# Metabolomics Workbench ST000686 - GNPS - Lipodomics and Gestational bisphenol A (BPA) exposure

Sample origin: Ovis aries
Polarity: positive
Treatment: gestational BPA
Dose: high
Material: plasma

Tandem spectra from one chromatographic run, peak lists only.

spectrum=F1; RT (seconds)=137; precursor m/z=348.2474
        ProductMz RelativeIntensity
           98.987                41
          113.063                 9
          165.160                11
          235.149                63
          236.151                13
          239.236                26
          281.252                14
          331.005                88
          331.148               166
          348.250               999

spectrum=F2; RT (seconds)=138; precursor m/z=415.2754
        ProductMz RelativeIntensity
          119.085               102
          295.194               999
          313.206               340
          331.214                40
          355.216               122
          355.251                52
          373.224                34
          415.281               122

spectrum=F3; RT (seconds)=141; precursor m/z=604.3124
        ProductMz RelativeIntensity
          104.107                29
          146.981                38
          341.305                54
          487.281               490
          546.355               998
          604.314               999

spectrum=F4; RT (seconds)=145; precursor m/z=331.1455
        ProductMz RelativeIntensity
          205.100               124
          219.115                51
          220.124               999
          223.147                65
          234.141                78
          235.147               779
          236.118               140
          237.165                72
          251.142               147
          331.146               824

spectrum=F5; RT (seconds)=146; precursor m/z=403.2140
        ProductMz RelativeIntensity
          185.081                15
          284.265                61
          321.210               186
          339.222               136
          343.204                97
          350.321                10
          354.273                23
          361.203                10
          403.213               999

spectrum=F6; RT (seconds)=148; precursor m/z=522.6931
        ProductMz RelativeIntensity
           59.061                46
          104.108               130
          184.073               999
          403.212               423
          421.230                40
          445.273                54
          463.274                42
          481.237                42
          501.370               340
          504.344               246

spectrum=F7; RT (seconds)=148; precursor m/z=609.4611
        ProductMz RelativeIntensity
           56.052                 6
           71.073                22
           86.097               259
          198.089                27
          327.222                16
          538.389               104
          607.493                 7
          609.459               999

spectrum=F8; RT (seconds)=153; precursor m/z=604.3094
        ProductMz RelativeIntensity
          104.107                24
          322.212                25
          341.310                66
          443.262                15
          487.282               394
          546.355               457
          547.354                19
          604.315               999

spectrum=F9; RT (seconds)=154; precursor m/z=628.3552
        ProductMz RelativeIntensity
          104.107               408
          105.110                71
          415.257                77
          465.236               295
          487.281               483
          525.251                34
          546.356               999
          568.339               135
          626.444                25
          628.359               691

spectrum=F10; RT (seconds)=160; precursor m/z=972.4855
        ProductMz RelativeIntensity
          581.244               122
          637.307               999
          638.311               197
          654.334               309
          655.337                60
          972.486               160

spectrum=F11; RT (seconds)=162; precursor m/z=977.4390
        ProductMz RelativeIntensity
          659.289               999
          659.790                33
          660.293               191
          977.441               676

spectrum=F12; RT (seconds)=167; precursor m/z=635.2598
        ProductMz RelativeIntensity
          184.072                33
          461.346                30
          532.278                34
          553.255               999
          553.285                33
          557.148                33
          575.225                67
          581.260                44
          617.457                35
          633.231                71

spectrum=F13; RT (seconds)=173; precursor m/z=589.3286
        ProductMz RelativeIntensity
           59.062               364
          531.274                 8
          531.366                10
          587.427                11
          589.329               999

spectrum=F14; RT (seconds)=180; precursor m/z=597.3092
        ProductMz RelativeIntensity
           59.063               117
          403.205                20
          455.136               310
          457.223                11
          473.161                28
          511.278                12
          537.289                77
          597.312               999

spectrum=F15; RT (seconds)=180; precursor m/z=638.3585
        ProductMz RelativeIntensity
          100.112                61
          159.079                54
          393.084                55
          394.089                75
          483.190                52
          526.184               331
          539.257                95
          581.244                78
          582.248               999
          638.365               651

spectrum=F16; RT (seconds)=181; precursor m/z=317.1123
        ProductMz RelativeIntensity
           98.975               169
          128.951                49
          172.947                72
          214.953                96
          216.953               112
          256.889                50
          256.964               999
          274.976               289
          300.258                65
          317.116               775

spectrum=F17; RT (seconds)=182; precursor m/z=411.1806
        ProductMz RelativeIntensity
          133.064               887
          135.079                58
          261.111                53
          277.109                90
          329.243               123
          351.291                44
          351.331                47
          379.321                83
          393.254                47
          411.181               999

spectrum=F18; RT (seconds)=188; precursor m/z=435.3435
        ProductMz RelativeIntensity
          183.042                44
          229.003                81
          375.285                56
          379.104                40
          403.320                50
          403.346                38
          417.338                96
          417.371                39
          417.385                55
          435.346               999

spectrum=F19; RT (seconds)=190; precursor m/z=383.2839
        ProductMz RelativeIntensity
          323.226               999
          341.237               311
          359.248                29

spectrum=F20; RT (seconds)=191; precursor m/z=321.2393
        ProductMz RelativeIntensity
          149.030                23
          303.274                11
          321.240               999

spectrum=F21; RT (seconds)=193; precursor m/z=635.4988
        ProductMz RelativeIntensity
          329.243               666
          635.498               999

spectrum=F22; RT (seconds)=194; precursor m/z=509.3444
        ProductMz RelativeIntensity
          164.920                36
          184.074                38
          375.242                55
          377.268                31
          389.256               195
          407.274                72
          449.275               120
          449.396                34
          492.298                80
          509.346               999

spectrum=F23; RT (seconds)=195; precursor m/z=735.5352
        ProductMz RelativeIntensity
          184.072                59
          409.245                13
          449.270                21
          450.276                32
          451.265                17
          615.504                31
          675.520                86
          675.538                55
          705.520                26
          735.539               999

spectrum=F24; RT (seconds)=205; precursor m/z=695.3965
        ProductMz RelativeIntensity
           59.062               180
          580.536                18
          581.280                13
          637.339                62
          693.134                15
          695.393               999

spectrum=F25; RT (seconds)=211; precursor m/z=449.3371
        ProductMz RelativeIntensity
           59.062               999
          389.259                62
          389.303                82
          389.335                44
          391.176                27
          414.341                36
          417.307                27
          417.330                30
          431.350                28
          449.332               779

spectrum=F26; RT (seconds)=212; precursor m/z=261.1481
        ProductMz RelativeIntensity
           98.975               999
           99.979               303
          140.000               354
          141.005               167
          158.994               213
          159.011                69
          159.032               158
          160.035               157
          201.064               154
          201.098                98

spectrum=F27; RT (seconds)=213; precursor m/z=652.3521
        ProductMz RelativeIntensity
           88.075                38
           88.112               237
          570.260                25
          634.499                26
          652.353               999

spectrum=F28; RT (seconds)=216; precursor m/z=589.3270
        ProductMz RelativeIntensity
           59.062               174
          571.473                 8
          589.329               999

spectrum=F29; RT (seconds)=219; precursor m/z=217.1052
        ProductMz RelativeIntensity
           55.055                21
           98.974                97
          129.077                96
          157.014               170
          175.023                37
          200.127                13
          217.103               999

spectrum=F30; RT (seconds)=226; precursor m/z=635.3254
        ProductMz RelativeIntensity
          163.111                37
          219.174                75
          241.195                17
          271.206                20
          335.177                23
          361.099                32
          467.140                93
          523.203               169
          579.265               254
          635.328               999

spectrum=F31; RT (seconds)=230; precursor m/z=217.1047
        ProductMz RelativeIntensity
           98.975               110
          111.045                23
          128.060                17
          129.070                12
          155.068                55
          156.931                28
          156.975                23
          157.014                70
          174.935                15
          217.104               999

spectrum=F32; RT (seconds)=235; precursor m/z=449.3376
        ProductMz RelativeIntensity
           59.062               973
           59.084                25
           88.111                23
          417.329                31
          449.338               999

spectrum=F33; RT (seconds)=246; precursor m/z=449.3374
        ProductMz RelativeIntensity
           59.062               999
          417.372                21
          449.335               404

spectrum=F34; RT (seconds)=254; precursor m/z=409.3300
        ProductMz RelativeIntensity
           95.090                18
          149.021                91
          195.124                20
          349.320                26
          377.342                18
          391.326                28
          391.363                89
          392.288                80
          392.352                28
          409.328               999

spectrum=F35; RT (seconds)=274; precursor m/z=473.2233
        ProductMz RelativeIntensity
          147.019               141
          147.115                48
          165.030                57
          210.991                37
          229.001                45
          305.033                50
          361.096                98
          361.193                23
          417.159               999
          473.222               438

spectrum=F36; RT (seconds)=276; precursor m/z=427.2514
        ProductMz RelativeIntensity
          164.985               132
          179.000               252
          180.980                74
          194.994                65
          247.061               110
          261.078                28
          265.076                21
          277.078                38
          279.091                31
          427.252               999

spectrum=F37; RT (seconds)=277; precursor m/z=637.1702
        ProductMz RelativeIntensity
          192.963                34
          328.980                49
          417.082                72
          463.049                28
          479.082                86
          525.174                51
          581.107               999
          581.241               107
          621.314                32
          637.170               766

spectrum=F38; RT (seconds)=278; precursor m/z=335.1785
        ProductMz RelativeIntensity
          154.933                66
          198.960                99
          211.115                77
          215.143               142
          223.051               184
          228.152               102
          232.962               107
          271.204               636
          279.115               103
          335.175               999

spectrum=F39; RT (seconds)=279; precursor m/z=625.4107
        ProductMz RelativeIntensity
          119.084               304
          223.050                70
          279.113                74
          453.122               142
          509.185               403
          512.196                57
          513.206                57
          565.248               863
          569.264                57
          625.410               999

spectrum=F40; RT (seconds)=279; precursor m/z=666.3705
        ProductMz RelativeIntensity
          279.113                25
          335.176                23
          433.152                32
          453.121                34
          509.185               121
          565.249                84
          621.310               880
          666.370               999

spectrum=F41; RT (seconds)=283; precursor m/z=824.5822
        ProductMz RelativeIntensity
          184.073               330
          806.572               999
          824.583               738

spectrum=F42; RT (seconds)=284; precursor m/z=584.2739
        ProductMz RelativeIntensity
          223.053                54
          224.056                31
          281.121                42
          454.130                35
          455.129                51
          510.189                80
          511.191               244
          566.249                35
          567.254               999
          584.277               122

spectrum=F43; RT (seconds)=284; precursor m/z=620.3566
        ProductMz RelativeIntensity
          223.052               180
          241.196                86
          271.206               177
          279.115               169
          335.176               297
          415.144               136
          433.155               123
          453.124               199
          509.186               999
          565.251               877

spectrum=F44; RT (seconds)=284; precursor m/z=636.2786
        ProductMz RelativeIntensity
          565.220               112
          619.287               117
          621.307               999

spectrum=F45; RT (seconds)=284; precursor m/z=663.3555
        ProductMz RelativeIntensity
          223.052                73
          279.114                76
          335.179               123
          453.124               155
          509.187               689
          565.248               443
          621.311               999
          622.323               125
          644.297               463
          663.359               542

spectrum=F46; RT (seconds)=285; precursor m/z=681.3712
        ProductMz RelativeIntensity
          215.144                58
          223.053               102
          271.207               145
          279.116               158
          335.179               233
          453.125               218
          509.187               535
          565.250               655
          621.312               999
          681.373                56

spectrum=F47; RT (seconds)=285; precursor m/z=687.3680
        ProductMz RelativeIntensity
          510.186                44
          511.188                58
          627.321               999
          645.331               602
          646.304               408
          687.376                61

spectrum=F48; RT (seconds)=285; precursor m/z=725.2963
        ProductMz RelativeIntensity
          623.320                27
          624.322                46
          641.199                23
          643.293               999
          683.234                24
          684.235               253
          725.297               381

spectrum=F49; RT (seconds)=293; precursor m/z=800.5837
        ProductMz RelativeIntensity
          184.073               302
          643.294                45
          782.571               999
          800.581               758

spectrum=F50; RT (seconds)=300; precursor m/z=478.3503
        ProductMz RelativeIntensity
           88.076               198
           88.112               999
          478.355               177

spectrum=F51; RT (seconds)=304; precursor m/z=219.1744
        ProductMz RelativeIntensity
           54.987                44
           71.954                58
           98.975               999
          116.986                44
          143.084                37
          158.994                58
          159.032               407
          177.039                64
          203.144               167
          219.172               595

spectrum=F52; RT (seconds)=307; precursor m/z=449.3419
        ProductMz RelativeIntensity
           59.061               999
          377.336               164
          431.430                70

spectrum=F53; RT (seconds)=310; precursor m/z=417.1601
        ProductMz RelativeIntensity
          147.116                46
          184.072               158
          223.050                41
          228.999                60
          271.207                50
          279.111                68
          305.033                56
          357.247               104
          400.352                47
          417.159               999

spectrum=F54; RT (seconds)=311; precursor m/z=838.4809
        ProductMz RelativeIntensity
          184.072               112
          779.497                 7
          782.426                31
          820.586               322
          838.478               999

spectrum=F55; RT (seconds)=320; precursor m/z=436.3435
        ProductMz RelativeIntensity
           57.070                50
           71.093                55
          149.023               999
          167.032               106
          251.047                26
          279.162               164
          391.283               445
          419.323               151
          436.347               871

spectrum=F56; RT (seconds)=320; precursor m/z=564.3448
        ProductMz RelativeIntensity
          219.174               594
          260.164               247
          346.177               400
          546.417                16
          564.346               999

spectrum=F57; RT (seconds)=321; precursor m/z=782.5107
        ProductMz RelativeIntensity
          184.072                85
          219.174                85
          260.164                64
          346.176                51
          564.340                94
          665.473                81
          723.495                50
          724.545               196
          764.562               149
          782.510               999

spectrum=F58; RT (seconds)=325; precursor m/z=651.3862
        ProductMz RelativeIntensity
          159.080               197
          215.142               217
          231.078               100
          253.123               120
          287.140                91
          309.184               192
          415.178                69
          539.251               240
          595.320               793
          651.384               999

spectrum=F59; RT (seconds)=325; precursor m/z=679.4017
        ProductMz RelativeIntensity
           59.062               131
          184.072                75
          185.076                10
          621.329                 9
          621.350                60
          675.422                69
          679.401               999

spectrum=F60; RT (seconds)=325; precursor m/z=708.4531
        ProductMz RelativeIntensity
           88.112               267
          495.495                25
          501.484                38
          519.501                44
          524.506                47
          525.506               336
          621.347               346
          648.497                28
          649.497               525
          708.453               999

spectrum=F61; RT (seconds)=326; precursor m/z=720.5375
        ProductMz RelativeIntensity
          184.072                52
          262.253                19
          500.487                76
          518.493                72
          621.350               215
          680.433                37
          690.999                72
          691.494                29
          718.216                20
          720.534               999

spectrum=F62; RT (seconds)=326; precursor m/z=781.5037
        ProductMz RelativeIntensity
          184.073                15
          335.124                10
          540.478                95
          598.486                27
          664.468               185
          721.181                 9
          722.492                10
          723.542               415
          724.539                18
          781.503               999

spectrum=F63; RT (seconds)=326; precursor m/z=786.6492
        ProductMz RelativeIntensity
          184.072               999
          219.175                81
          350.172               288
          568.339               178
          601.530                99
          664.462                90
          723.542               148
          724.552                84
          768.588               782
          786.651               799

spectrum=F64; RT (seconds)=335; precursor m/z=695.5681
        ProductMz RelativeIntensity
          482.491                18
          488.479                11
          506.492                18
          512.501               158
          580.536                13
          636.494               352
          693.326                13
          695.569               999

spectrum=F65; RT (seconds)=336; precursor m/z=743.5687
        ProductMz RelativeIntensity
          184.072                24
          538.519                 6
          560.501               183
          684.496               242
          727.519                 8
          741.168                 7
          743.568               999

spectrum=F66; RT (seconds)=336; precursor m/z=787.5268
        ProductMz RelativeIntensity
          184.072                68
          444.220                37
          668.434                43
          711.545                22
          727.515                21
          728.009                14
          728.457                22
          728.533                17
          769.592               122
          787.529               999

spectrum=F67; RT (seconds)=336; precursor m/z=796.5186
        ProductMz RelativeIntensity
          184.072               119
          528.475               123
          613.481                97
          652.472               338
          701.276                28
          711.543               999
          737.471               105
          778.573               225

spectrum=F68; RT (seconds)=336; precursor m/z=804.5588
        ProductMz RelativeIntensity
          184.072               156
          219.174               105
          220.177               126
          221.180                55
          621.484                13
          745.474                14
          786.603                36
          787.536                35
          801.984                10
          804.559               999

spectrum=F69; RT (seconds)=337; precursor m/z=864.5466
        ProductMz RelativeIntensity
          184.072                92
          681.490                31
          681.544                15
          711.542                14
          805.480               232
          806.509               162
          834.506                11
          846.601               295
          861.751                13
          864.556               999

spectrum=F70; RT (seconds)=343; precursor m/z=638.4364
        ProductMz RelativeIntensity
           88.112               159
          223.051                28
          279.115                48
          335.176                64
          453.123                68
          509.186               262
          565.250               182
          582.247                22
          621.311               999
          638.434               520

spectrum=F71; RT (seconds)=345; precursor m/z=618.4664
        ProductMz RelativeIntensity
           88.112               347
          105.001                14
          184.078                11
          227.136                13
          345.211                18
          363.166                26
          531.413               104
          562.406               127
          616.345                28
          618.469               999

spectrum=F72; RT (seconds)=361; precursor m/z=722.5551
        ProductMz RelativeIntensity
          280.263                23
          462.798                23
          502.500                84
          503.502                20
          520.509                94
          521.515                19
          682.451                27
          693.014                80
          693.517                46
          722.551               999

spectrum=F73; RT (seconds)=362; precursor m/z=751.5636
        ProductMz RelativeIntensity
          146.981                20
          184.073                46
          542.493                36
          568.508               707
          666.486                60
          692.501               999
          725.560               180

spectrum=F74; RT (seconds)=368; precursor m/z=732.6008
        ProductMz RelativeIntensity
          184.073               762
          185.076               117
          186.077                90
          725.555                23
          732.599               999

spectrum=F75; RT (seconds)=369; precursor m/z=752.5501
        ProductMz RelativeIntensity
          146.981                23
          184.072               113
          568.508               103
          569.511               653
          692.500                98
          693.505               999
          750.153                28

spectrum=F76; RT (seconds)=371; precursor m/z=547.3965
        ProductMz RelativeIntensity
          111.044                44
          129.054               150
          135.080                56
          267.265                80
          395.321                46
          413.325               305
          413.356                47
          529.464                38
          529.500               130
          547.399               999

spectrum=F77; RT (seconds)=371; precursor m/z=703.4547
        ProductMz RelativeIntensity
          184.073               999
          685.567                28
          703.455               168

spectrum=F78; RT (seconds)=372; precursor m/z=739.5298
        ProductMz RelativeIntensity
          146.981                21
          556.508               621
          680.501               999
          737.193                20

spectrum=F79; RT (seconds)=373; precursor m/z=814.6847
        ProductMz RelativeIntensity
           86.097                67
          184.072               200
          198.088                45
          631.512               107
          755.501               239
          756.554                78
          796.632                54
          801.543                39
          806.572                86
          814.683               999

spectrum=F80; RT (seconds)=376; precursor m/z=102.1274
        ProductMz RelativeIntensity
           58.067                39
           58.074                15
           60.046               710
           60.083               354
           61.067                17
          102.129               999

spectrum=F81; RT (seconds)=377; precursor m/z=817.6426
        ProductMz RelativeIntensity
          184.073               225
          612.513                35
          634.491               190
          645.483                69
          746.571               131
          758.486               177
          759.586                65
          769.483                42
          806.573               166
          817.648               999

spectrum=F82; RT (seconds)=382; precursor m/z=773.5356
        ProductMz RelativeIntensity
          184.073                72
          185.076                20
          195.002               115
          198.088                67
          199.091                10
          579.535               109
          601.526                17
          758.578                12
          764.587                17
          773.533               999

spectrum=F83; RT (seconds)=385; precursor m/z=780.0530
        ProductMz RelativeIntensity
          146.982               122
          184.073               172
          465.239                26
          575.506               202
          597.488               788
          721.481               999
          778.041                41

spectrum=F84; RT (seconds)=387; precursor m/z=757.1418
        ProductMz RelativeIntensity
          184.073               999
          185.076               130
          478.331                22
          502.331                48
          628.938                29
          697.463                20

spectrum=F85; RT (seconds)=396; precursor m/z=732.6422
        ProductMz RelativeIntensity
          124.999                31
          184.073               999
          185.076               253
          714.601                49
          730.253                25

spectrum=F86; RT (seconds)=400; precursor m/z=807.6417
        ProductMz RelativeIntensity
          146.982                94
          184.073               999
          185.076                48
          602.522               142
          623.503               105
          624.506               701
          747.496                82
          748.499               852
          804.979                44

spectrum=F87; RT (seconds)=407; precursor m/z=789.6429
        ProductMz RelativeIntensity
          146.981                25
          184.073               325
          185.074                28
          606.494               115
          730.489               485
          731.501                37
          731.607                24
          772.580                33
          783.577                24
          789.637               999

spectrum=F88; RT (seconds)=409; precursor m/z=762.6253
        ProductMz RelativeIntensity
          124.999                31
          184.073               999
          185.076               386
          186.078               162
          760.137                52

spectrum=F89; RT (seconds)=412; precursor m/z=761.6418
        ProductMz RelativeIntensity
           86.097                29
          125.000                69
          184.073               999
          185.075               441
          497.343                27
          759.138               100

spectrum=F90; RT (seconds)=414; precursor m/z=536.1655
        ProductMz RelativeIntensity
          147.065               126
          221.084                81
          281.051               938
          299.062               191
          326.966               171
          341.018               106
          415.037               270
          503.109               353
          519.140               303
          536.167               999

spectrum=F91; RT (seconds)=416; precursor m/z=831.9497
        ProductMz RelativeIntensity
          146.982                44
          184.073                53
          627.537                86
          649.518               900
          773.512               999
          829.895                26

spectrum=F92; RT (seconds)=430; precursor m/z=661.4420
        ProductMz RelativeIntensity
          437.188                31
          493.252                93
          531.440                10
          549.314               159
          559.552                12
          574.516               123
          601.285                 5
          605.375               251
          643.602                11
          661.440               999

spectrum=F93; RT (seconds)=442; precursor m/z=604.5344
        ProductMz RelativeIntensity
          215.143               172
          223.052               279
          241.062                82
          271.206               441
          279.115               999
          297.126               152
          335.178               875
          343.086               103
          493.191               141
          549.254               221

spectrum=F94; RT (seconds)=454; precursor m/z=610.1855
        ProductMz RelativeIntensity
          221.084                93
          266.999                88
          281.051               102
          285.010                23
          313.274                27
          355.071               524
          400.986                59
          415.037                44
          575.504                58
          610.186               999

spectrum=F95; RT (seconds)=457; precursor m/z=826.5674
        ProductMz RelativeIntensity
          162.955                90
          184.073               999
          643.509                35
          767.502               878
          823.952                54

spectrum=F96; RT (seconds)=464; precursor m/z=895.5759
        ProductMz RelativeIntensity
          184.071                37
          627.537                38
          751.528               107
          762.582                15
          810.602               588
          821.643                13
          835.669                17
          837.627                54
          839.633                25
          895.582               999

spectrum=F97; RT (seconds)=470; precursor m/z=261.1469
        ProductMz RelativeIntensity
           98.975               999
           99.980               557
          140.005               163
          141.005               163
          141.037               122
          158.995                87
          159.033               254
          160.042               130
          201.060               341
          261.147               278

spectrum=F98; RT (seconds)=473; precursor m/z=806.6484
        ProductMz RelativeIntensity
          184.072                50
          311.295                13
          604.609                16
          623.496                14
          735.535                29
          747.498                24
          747.605                17
          777.108                19
          777.612                13
          806.651               999

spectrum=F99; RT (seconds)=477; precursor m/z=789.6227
        ProductMz RelativeIntensity
          184.073               510
          185.076               110
          186.077                26
          771.666                14
          787.086                11
          789.630               999

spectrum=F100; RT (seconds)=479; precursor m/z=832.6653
        ProductMz RelativeIntensity
          184.072                28
          612.611                19
          626.583               109
          630.618                27
          649.517               220
          750.579                66
          773.510               261
          774.635                27
          809.652                25
          832.662               999
